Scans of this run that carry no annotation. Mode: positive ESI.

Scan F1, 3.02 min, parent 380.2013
m/z (Th);norm. int.
124.0775;110
180.1006;999
225.1415;95
240.9153;95
254.0310;163
272.8865;116
301.9353;104
303.1714;738
304.1713;225
324.3305;98

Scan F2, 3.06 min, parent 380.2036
m/z (Th);norm. int.
120.0797;121
124.0760;139
180.1032;999
254.1489;88
260.1303;95
260.2777;90
271.9460;88
303.1685;787
304.1725;124
340.1341;155

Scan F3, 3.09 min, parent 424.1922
m/z (Th);norm. int.
124.0726;113
174.9949;49
180.1020;555
299.1178;51
301.1588;52
303.1689;999
304.1700;134
338.3979;60
366.0460;51
380.8698;49

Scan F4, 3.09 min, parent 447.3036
m/z (Th);norm. int.
140.0739;95
145.1343;669
180.1019;999
196.0836;133
206.0791;89
252.0304;89
303.1656;590
304.1742;146
325.1481;176
369.0899;114

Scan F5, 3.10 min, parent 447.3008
m/z (Th);norm. int.
145.1318;496
180.1026;277
181.1055;151
185.1352;101
252.1467;91
303.1705;999
304.1711;287
380.8218;118
426.4193;91
429.2116;116

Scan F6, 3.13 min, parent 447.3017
m/z (Th);norm. int.
124.0729;181
145.1325;512
166.0887;131
180.1032;846
232.0539;137
303.1689;999
304.1715;325
325.1428;212
419.0468;150
423.0105;119

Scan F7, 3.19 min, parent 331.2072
m/z (Th);norm. int.
133.1039;59
149.0642;68
191.0778;96
216.0777;61
220.0465;89
232.9725;65
284.9871;65
309.9478;68
329.1912;102
331.2079;999

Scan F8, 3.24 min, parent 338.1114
m/z (Th);norm. int.
126.0912;333
148.0604;216
221.0429;308
265.7451;204
274.0426;204
303.1817;247
305.9345;228
312.8893;216
331.2229;191
338.1083;999

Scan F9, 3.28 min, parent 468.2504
m/z (Th);norm. int.
211.1214;185
225.1326;128
281.1245;109
283.1408;125
285.1615;372
343.1613;117
344.1729;999
345.1757;334
402.8047;117
468.2495;643

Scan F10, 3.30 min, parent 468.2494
m/z (Th);norm. int.
211.1217;76
212.1319;55
225.1420;53
285.1603;166
343.1689;76
344.1178;60
344.1717;391
345.1725;129
404.6979;46
468.2498;999

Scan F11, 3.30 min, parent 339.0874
m/z (Th);norm. int.
124.0756;106
164.0790;61
187.0551;42
188.0680;44
207.0348;87
225.0425;84
234.9250;54
262.1545;44
337.1039;999
339.0853;68

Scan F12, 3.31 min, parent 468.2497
m/z (Th);norm. int.
225.1414;82
269.1219;67
270.1317;64
285.1562;140
343.1616;140
344.1736;593
345.1779;197
346.1793;72
466.2493;82
468.2476;999

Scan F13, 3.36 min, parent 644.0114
m/z (Th);norm. int.
343.1654;69
357.0131;86
376.8979;65
474.5819;69
482.1097;71
494.4436;80
534.2362;65
545.0881;78
622.8666;102
644.0109;999

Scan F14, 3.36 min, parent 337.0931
m/z (Th);norm. int.
88.0377;633
133.1011;633
167.1248;731
196.9820;682
210.1054;658
265.8842;828
281.1940;706
285.0098;853
309.0037;999
316.0883;755

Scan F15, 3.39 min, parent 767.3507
m/z (Th);norm. int.
180.0976;89
481.1204;104
519.1295;89
519.2009;999
520.2045;150
521.2144;77
550.3394;64
642.2636;64
765.3231;226
767.3461;332

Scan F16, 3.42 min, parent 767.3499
m/z (Th);norm. int.
343.1676;69
519.1942;999
519.5143;58
520.2064;206
521.2070;51
622.0279;110
642.2736;78
644.2776;84
765.3351;78
767.3462;813

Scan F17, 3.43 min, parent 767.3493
m/z (Th);norm. int.
343.1635;74
344.1352;59
386.1793;71
501.6579;55
519.1931;999
520.1954;180
521.1972;88
624.9933;58
765.3430;81
767.3471;841

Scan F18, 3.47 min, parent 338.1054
m/z (Th);norm. int.
143.1414;168
146.0990;199
161.0171;161
163.1503;168
179.0212;174
206.9283;236
210.1844;161
276.8500;186
294.7471;174
338.1045;999

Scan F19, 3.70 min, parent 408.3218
m/z (Th);norm. int.
227.1182;84
284.9966;86
286.9756;64
291.0865;73
293.2198;82
383.1061;71
388.2783;100
397.6794;91
406.3109;73
408.3258;999

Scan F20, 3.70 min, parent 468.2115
m/z (Th);norm. int.
125.0785;105
132.0121;81
181.1025;81
284.1585;90
344.1764;190
345.1430;999
361.2793;88
387.9601;83
417.8340;83
468.2168;133

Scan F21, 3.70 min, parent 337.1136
m/z (Th);norm. int.
125.0851;123
126.0895;127
222.1162;134
242.0914;134
262.1207;164
276.1737;116
276.9807;119
306.1753;127
324.1388;999
325.1423;168

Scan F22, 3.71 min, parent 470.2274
m/z (Th);norm. int.
180.1034;98
213.1037;86
251.1745;98
285.1435;96
345.1469;999
346.1512;287
347.1568;103
445.5063;90
468.2514;113
470.2204;270

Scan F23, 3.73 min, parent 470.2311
m/z (Th);norm. int.
199.1572;121
239.1256;152
284.1245;161
344.1773;243
345.1447;999
346.1471;404
411.9630;127
468.2429;189
468.2914;198
470.2374;245

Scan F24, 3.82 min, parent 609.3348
m/z (Th);norm. int.
180.1021;999
181.1059;178
182.0805;122
287.1420;140
301.1483;153
302.1593;122
303.1711;949
304.1761;145
484.2393;229
607.3065;157

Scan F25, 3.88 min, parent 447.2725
m/z (Th);norm. int.
137.1051;73
185.1234;88
227.1440;106
270.0805;73
378.3763;80
406.2395;73
411.1383;80
428.1381;75
445.7444;108
447.2721;999

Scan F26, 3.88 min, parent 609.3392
m/z (Th);norm. int.
124.0748;150
180.1014;999
301.1616;203
303.1703;779
304.1753;233
304.2516;107
343.1736;101
432.2305;117
484.2420;101
607.2997;101

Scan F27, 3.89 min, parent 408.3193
m/z (Th);norm. int.
112.0857;60
121.1095;61
254.1992;106
353.2498;219
371.2292;91
371.2575;206
372.2651;108
385.4073;61
391.2954;122
408.3234;999

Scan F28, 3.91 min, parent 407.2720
m/z (Th);norm. int.
112.0863;562
253.1895;712
256.2116;827
339.2239;769
345.6774;999
353.2490;792
371.2542;678
373.2489;482
389.2645;562
391.3228;482

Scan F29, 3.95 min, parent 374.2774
m/z (Th);norm. int.
119.0833;61
135.1160;56
145.1007;88
159.1152;54
173.1314;44
213.1648;75
245.1544;42
355.2633;999
356.2686;275
374.2761;49

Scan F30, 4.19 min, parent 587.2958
m/z (Th);norm. int.
333.1806;133
343.1657;999
344.1714;279
346.1916;198
462.1990;130
463.2104;160
464.2247;183
465.2241;150
466.2349;150
587.2883;319

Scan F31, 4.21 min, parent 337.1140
m/z (Th);norm. int.
161.0115;380
180.1014;521
180.1342;999
209.1244;422
222.0621;450
224.9500;366
229.1403;436
280.1125;394
301.0166;380
324.2363;408

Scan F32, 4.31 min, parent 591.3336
m/z (Th);norm. int.
180.1038;160
301.1547;569
302.1548;68
303.1709;146
343.1671;999
344.1675;319
464.2184;80
466.2321;166
467.2439;95
589.3015;163

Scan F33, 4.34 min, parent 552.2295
m/z (Th);norm. int.
395.2247;269
411.2204;86
413.2375;470
415.2451;86
432.2498;150
493.1884;170
511.2044;266
512.2141;106
529.2109;999
530.2188;276

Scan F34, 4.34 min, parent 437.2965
m/z (Th);norm. int.
84.0423;99
123.0571;301
218.0442;99
239.2105;102
250.2209;99
312.1367;109
367.2943;109
419.2928;144
429.4938;122
437.2972;999

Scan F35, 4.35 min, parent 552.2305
m/z (Th);norm. int.
395.2250;284
413.2387;432
414.2409;127
431.2491;228
493.1948;170
495.1971;90
511.2057;298
529.2136;999
530.2187;257
531.2062;94

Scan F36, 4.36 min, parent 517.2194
m/z (Th);norm. int.
142.9383;999
162.1075;70
327.1412;90
366.2878;77
422.8058;77
455.9218;83
459.5230;74
469.0101;87
513.1379;74
517.2195;673

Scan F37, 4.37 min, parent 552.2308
m/z (Th);norm. int.
395.2238;193
413.2372;488
414.2380;116
431.2491;192
493.1958;239
494.1887;75
511.2044;293
512.2045;106
529.2139;999
530.2200;276

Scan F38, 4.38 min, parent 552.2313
m/z (Th);norm. int.
395.2231;173
413.2382;672
414.2419;172
431.2452;336
432.2484;117
493.1924;329
511.2066;358
512.2058;128
529.2130;999
530.2188;306

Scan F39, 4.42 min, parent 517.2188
m/z (Th);norm. int.
119.0843;56
142.9054;45
142.9376;999
161.1303;73
309.9355;53
315.1482;44
357.2891;149
448.7029;47
478.1045;54
517.2231;405

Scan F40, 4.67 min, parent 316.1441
m/z (Th);norm. int.
120.0813;75
149.0591;164
166.0841;78
180.1020;999
181.1054;104
222.0428;82
240.0545;161
241.0633;96
258.0654;212
303.1688;403

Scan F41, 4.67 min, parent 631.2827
m/z (Th);norm. int.
222.0433;184
347.1254;363
348.1269;96
365.1375;430
366.1422;172
399.1147;84
401.1388;108
506.1970;147
508.2102;140
631.2814;999

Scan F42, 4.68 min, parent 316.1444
m/z (Th);norm. int.
124.0743;142
149.0607;110
178.0538;97
180.1025;999
181.1070;248
196.0643;140
222.0448;214
240.0541;357
258.0636;217
303.1697;551

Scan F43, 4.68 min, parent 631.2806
m/z (Th);norm. int.
180.1019;261
303.1708;207
329.1178;173
347.1296;445
359.1243;153
365.1353;450
377.1376;164
401.1365;121
506.1978;122
631.2806;999

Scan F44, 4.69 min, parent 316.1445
m/z (Th);norm. int.
124.0758;103
149.0588;187
180.1009;999
181.1043;139
222.0386;159
240.0542;227
255.1642;81
258.0640;233
303.1688;268
304.1653;74

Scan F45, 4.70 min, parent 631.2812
m/z (Th);norm. int.
240.0536;142
303.1689;120
329.1146;109
347.1240;473
365.1367;541
377.1365;171
401.1329;103
452.1800;125
508.2184;171
631.2845;999

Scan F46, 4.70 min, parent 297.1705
m/z (Th);norm. int.
125.0830;189
126.0912;296
154.0751;721
164.0725;224
166.0864;999
167.0922;220
172.0857;198
180.1034;398
235.1283;170
295.2586;149

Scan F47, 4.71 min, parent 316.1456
m/z (Th);norm. int.
124.0746;92
138.0887;66
149.0598;458
180.1021;999
222.0432;149
240.0548;262
255.1540;73
303.1711;434
304.1705;105
316.1426;149

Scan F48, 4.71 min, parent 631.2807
m/z (Th);norm. int.
254.0722;128
329.1203;281
337.1068;106
347.1282;602
359.1295;98
365.1363;473
383.1346;101
401.1615;94
524.2104;125
631.2839;999

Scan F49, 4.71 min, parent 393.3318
m/z (Th);norm. int.
95.0618;550
96.0642;73
112.0870;999
120.0910;77
180.0980;73
335.3707;77
356.3073;117
374.3150;564
375.3238;244
393.3297;820

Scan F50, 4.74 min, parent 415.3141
m/z (Th);norm. int.
130.0659;999
140.0665;633
147.1110;408
188.9085;436
199.0772;450
289.1508;690
289.1969;577
337.1718;493
357.2287;422
375.9064;464

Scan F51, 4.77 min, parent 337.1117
m/z (Th);norm. int.
133.9672;424
141.0165;330
180.0956;566
181.1019;358
258.0635;368
295.1006;481
303.1667;999
306.1258;339
316.1323;500
335.2151;434

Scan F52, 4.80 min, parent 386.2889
m/z (Th);norm. int.
83.0845;632
85.0280;999
86.0300;591
124.0753;978
147.1202;734
165.1678;591
222.1075;591
353.2568;672
356.0767;632
384.3801;795

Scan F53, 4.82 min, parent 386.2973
m/z (Th);norm. int.
76.0261;596
95.0859;999
151.1075;508
183.1754;824
184.1835;613
239.1866;526
303.1758;561
348.8981;491
355.9486;578
369.2795;806

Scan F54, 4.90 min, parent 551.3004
m/z (Th);norm. int.
165.0484;98
170.1051;107
189.1577;87
192.1038;93
317.1980;107
453.3398;96
485.7439;96
518.0150;118
548.2955;127
551.3022;999

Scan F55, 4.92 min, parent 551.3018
m/z (Th);norm. int.
237.0362;79
251.2471;89
401.9023;87
403.2711;97
407.3376;102
454.3185;105
509.0229;89
512.5012;97
534.2161;102
551.3040;999

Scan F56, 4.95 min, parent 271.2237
m/z (Th);norm. int.
79.0629;39
95.0829;114
129.0044;45
183.1766;44
193.1892;37
224.2357;109
236.2382;49
254.2488;999
255.2460;59
269.1049;35

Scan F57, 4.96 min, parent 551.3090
m/z (Th);norm. int.
85.0274;780
220.0593;829
250.9556;755
260.1372;829
261.1416;755
263.1676;999
321.0271;731
392.7833;829
438.6733;829
474.7964;755

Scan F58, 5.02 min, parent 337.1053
m/z (Th);norm. int.
107.0842;38
115.0554;32
125.0354;44
180.1038;63
310.1901;43
319.2867;59
322.0211;35
324.1379;47
335.2207;144
337.1067;999

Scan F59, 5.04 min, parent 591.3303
m/z (Th);norm. int.
124.0775;92
180.1022;273
299.1412;60
303.1696;127
304.1692;115
334.1942;63
343.1639;999
344.1712;285
467.2379;75
468.2461;133

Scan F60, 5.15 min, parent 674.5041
m/z (Th);norm. int.
87.0469;576
174.0249;660
175.0842;576
291.1195;559
305.9958;559
387.7120;711
525.6907;525
591.9833;525
643.6528;542
674.5121;999

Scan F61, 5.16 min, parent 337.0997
m/z (Th);norm. int.
113.1416;55
147.1189;57
157.0863;50
169.1340;50
200.0873;53
240.1283;57
284.9076;52
316.1447;75
335.2307;69
337.1045;999

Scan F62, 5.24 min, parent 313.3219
m/z (Th);norm. int.
105.0304;99
111.0410;105
149.0599;401
150.0549;105
174.9476;92
214.1978;105
246.1873;105
276.0835;105
296.3004;292
313.3185;999

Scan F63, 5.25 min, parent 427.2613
m/z (Th);norm. int.
129.0778;103
211.2088;139
223.0819;110
269.2013;103
285.2443;999
369.1756;103
400.9536;103
408.2337;97
411.3592;206
427.2639;213

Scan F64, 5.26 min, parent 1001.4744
m/z (Th);norm. int.
336.9228;91
365.1045;126
382.8582;104
494.6864;91
579.3125;114
789.9195;117
839.4147;149
867.1637;126
932.2964;94
1001.4784;999

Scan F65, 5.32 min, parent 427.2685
m/z (Th);norm. int.
123.1216;52
155.0101;77
156.0384;47
254.2466;148
285.2433;999
286.2456;118
365.2162;69
408.2550;133
425.3268;64
427.2688;110

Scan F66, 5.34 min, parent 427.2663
m/z (Th);norm. int.
81.0692;90
137.1388;68
142.0267;85
232.1824;68
254.2473;167
285.1812;120
285.2427;999
286.2501;231
371.1586;81
408.2520;81

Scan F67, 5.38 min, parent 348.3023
m/z (Th);norm. int.
83.0627;111
95.0576;123
114.1305;104
150.9163;95
252.0029;114
281.9880;101
283.7989;98
290.2151;95
343.0567;98
348.3051;999

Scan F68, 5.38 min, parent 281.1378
m/z (Th);norm. int.
97.0954;361
100.0324;255
111.1201;287
133.0636;999
181.1550;255
238.1398;244
242.0157;266
252.2714;553
268.1076;287
279.2411;287

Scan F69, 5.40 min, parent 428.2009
m/z (Th);norm. int.
147.0350;94
197.1209;140
219.0651;128
257.2073;96
285.2506;450
286.2392;94
347.1670;117
367.1083;89
426.2626;206
428.2012;999

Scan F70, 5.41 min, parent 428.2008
m/z (Th);norm. int.
131.0000;94
158.9989;113
219.0142;61
263.0657;133
265.2394;74
285.2372;97
347.6720;58
408.2443;58
426.2644;101
428.2020;999

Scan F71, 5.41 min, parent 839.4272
m/z (Th);norm. int.
220.0240;42
251.9519;42
357.2982;41
503.1138;42
515.3158;45
644.0175;49
659.1780;42
677.3740;42
804.1348;42
839.4258;999

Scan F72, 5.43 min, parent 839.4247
m/z (Th);norm. int.
125.1022;92
141.1274;92
345.2006;123
350.9564;108
515.3229;141
583.2053;116
592.3184;90
729.9386;98
787.8859;90
839.4263;999

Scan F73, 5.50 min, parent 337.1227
m/z (Th);norm. int.
85.1016;666
98.9799;999
153.1081;817
173.0094;696
200.9233;969
233.0752;696
254.0992;696
312.9849;757
321.1750;817
335.3350;878

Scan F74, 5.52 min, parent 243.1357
m/z (Th);norm. int.
153.0506;42
165.0874;44
178.0201;49
193.0108;49
195.9959;51
226.2159;44
230.1100;44
230.1349;53
232.1311;59
243.1372;999

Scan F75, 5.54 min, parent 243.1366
m/z (Th);norm. int.
84.9609;47
85.0303;84
85.1012;82
89.0598;43
97.9927;45
132.9677;51
140.1442;56
162.0072;51
207.1420;43
243.1338;999

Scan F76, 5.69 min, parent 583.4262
m/z (Th);norm. int.
293.1818;117
311.1900;625
312.1906;96
329.1997;989
330.2029;125
331.2087;56
345.1967;56
347.2119;360
348.2208;118
583.4229;999

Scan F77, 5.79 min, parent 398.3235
m/z (Th);norm. int.
85.0286;999
102.0570;709
103.0376;618
115.0861;963
120.0648;691
311.1918;636
337.1616;709
347.2176;781
357.2020;599
396.3180;691

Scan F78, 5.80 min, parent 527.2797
m/z (Th);norm. int.
86.0983;94
101.0719;99
142.9389;999
160.9494;161
161.1139;94
184.0761;193
341.3065;216
354.3021;127
524.3661;122
527.2823;108

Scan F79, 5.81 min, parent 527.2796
m/z (Th);norm. int.
142.9385;999
160.9486;146
184.0751;120
339.2535;67
339.3005;81
341.3125;107
342.3081;72
524.3837;90
525.3635;68
527.2792;142

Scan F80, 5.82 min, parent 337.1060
m/z (Th);norm. int.
125.0229;75
149.1078;47
187.1231;50
256.0075;54
291.2264;66
293.2546;47
322.2047;47
335.2605;63
335.3114;113
337.1082;999

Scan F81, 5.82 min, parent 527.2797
m/z (Th);norm. int.
142.9387;999
155.0090;43
160.9536;122
184.0746;116
262.8564;41
341.3080;72
354.2967;54
411.0163;42
524.3555;104
525.2795;70

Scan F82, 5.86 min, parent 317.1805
m/z (Th);norm. int.
131.0015;133
149.0105;120
156.0354;86
165.0421;102
184.0501;999
185.0532;64
193.0472;60
280.1658;129
315.1928;72
317.1765;141

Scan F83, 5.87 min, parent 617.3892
m/z (Th);norm. int.
274.9321;19
277.0915;105
331.9558;15
413.9791;23
525.3373;38
526.3481;21
540.0099;30
558.0148;19
615.3751;16
617.3891;999

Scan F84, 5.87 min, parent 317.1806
m/z (Th);norm. int.
112.0275;50
131.0016;125
147.0341;84
149.0108;102
149.0605;52
156.0314;49
167.0225;49
169.0391;46
184.0499;999
280.1621;57

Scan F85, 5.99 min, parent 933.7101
m/z (Th);norm. int.
319.1960;73
337.2059;458
338.2098;83
343.2235;118
355.2173;879
356.2209;196
373.2264;110
635.4582;999
636.4612;409
637.4659;79

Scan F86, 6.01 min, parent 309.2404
m/z (Th);norm. int.
83.0838;48
122.0307;67
123.1098;67
133.0634;90
135.1164;67
233.2212;53
243.0815;73
251.2435;62
264.1484;51
309.2425;999

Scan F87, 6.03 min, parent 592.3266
m/z (Th);norm. int.
180.1025;331
299.1384;258
300.1438;76
301.1567;999
302.1576;175
303.1698;339
343.1692;103
466.2379;91
589.3037;75
592.3217;109

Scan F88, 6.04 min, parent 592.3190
m/z (Th);norm. int.
180.1019;331
299.1400;242
300.1423;82
301.1553;999
302.1630;177
303.1692;391
304.1744;79
343.1679;124
466.2325;161
467.2327;85

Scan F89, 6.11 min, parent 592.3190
m/z (Th);norm. int.
180.1021;425
181.1061;62
299.1402;266
301.1550;999
302.1559;247
303.1703;451
304.1721;67
343.1642;116
466.2371;102
592.3203;98

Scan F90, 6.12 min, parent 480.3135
m/z (Th);norm. int.
257.1447;343
275.1528;857
293.1639;402
308.3004;225
339.2899;999
340.2903;225
439.3051;149
457.3271;194
478.2946;124
480.3116;570

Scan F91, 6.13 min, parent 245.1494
m/z (Th);norm. int.
86.1058;73
132.9662;58
162.1157;67
184.9828;70
185.0382;146
218.8628;100
234.0230;97
238.9598;131
243.2857;88
245.1498;999

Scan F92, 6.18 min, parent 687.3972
m/z (Th);norm. int.
243.1032;96
290.0740;112
343.2187;105
422.2814;109
455.0504;99
479.1344;96
631.3976;125
649.2238;99
685.3517;112
687.3920;999

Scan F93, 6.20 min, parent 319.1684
m/z (Th);norm. int.
125.0970;69
204.9344;62
205.1611;146
236.1656;80
275.1557;200
284.0075;67
287.0519;74
301.2652;90
317.1648;72
319.1681;999

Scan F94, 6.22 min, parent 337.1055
m/z (Th);norm. int.
184.9601;68
189.0892;50
212.0600;55
216.9642;52
249.0824;50
266.9489;65
289.1606;174
290.2506;54
303.1921;61
337.1043;999

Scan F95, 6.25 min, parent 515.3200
m/z (Th);norm. int.
104.1067;165
115.9998;75
245.0993;83
335.0284;77
383.1354;75
433.1985;77
491.0142;85
492.5564;90
512.3015;88
515.3256;999

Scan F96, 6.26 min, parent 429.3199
m/z (Th);norm. int.
115.0366;80
131.0309;58
136.0369;65
160.9827;61
295.1631;78
387.2069;69
389.0194;61
417.3682;97
427.3558;250
429.3215;999

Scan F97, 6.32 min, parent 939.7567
m/z (Th);norm. int.
321.2115;82
339.2222;370
340.2254;73
345.2390;156
357.2324;428
358.2361;85
375.2431;193
639.4899;999
640.4933;376
641.4953;99

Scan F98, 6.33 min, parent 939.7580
m/z (Th);norm. int.
321.2119;82
339.2218;380
340.2256;76
345.2384;60
357.2326;431
358.2353;80
375.2433;197
639.4901;999
640.4930;381
641.4958;92

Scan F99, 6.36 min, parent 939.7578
m/z (Th);norm. int.
321.2114;75
339.2216;273
340.2247;56
345.2389;142
357.2323;330
358.2360;70
375.2427;151
639.4895;999
640.4937;421
641.4946;97

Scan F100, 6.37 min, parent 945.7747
m/z (Th);norm. int.
339.2239;50
345.2388;999
346.2429;174
357.2322;47
358.2335;33
639.4899;35
640.4930;71
641.4954;79
645.5063;139
646.5101;74

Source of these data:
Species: Homo sapiens
Mass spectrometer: impact
Study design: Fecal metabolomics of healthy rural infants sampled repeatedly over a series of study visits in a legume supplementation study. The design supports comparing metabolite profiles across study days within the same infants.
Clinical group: healthy
Method: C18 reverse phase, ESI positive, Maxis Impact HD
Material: feces
Time: day 2
Extract: ethanol-water (9:1)
Project: Malawi Legume Study
Keywords: Stool, metabolomics
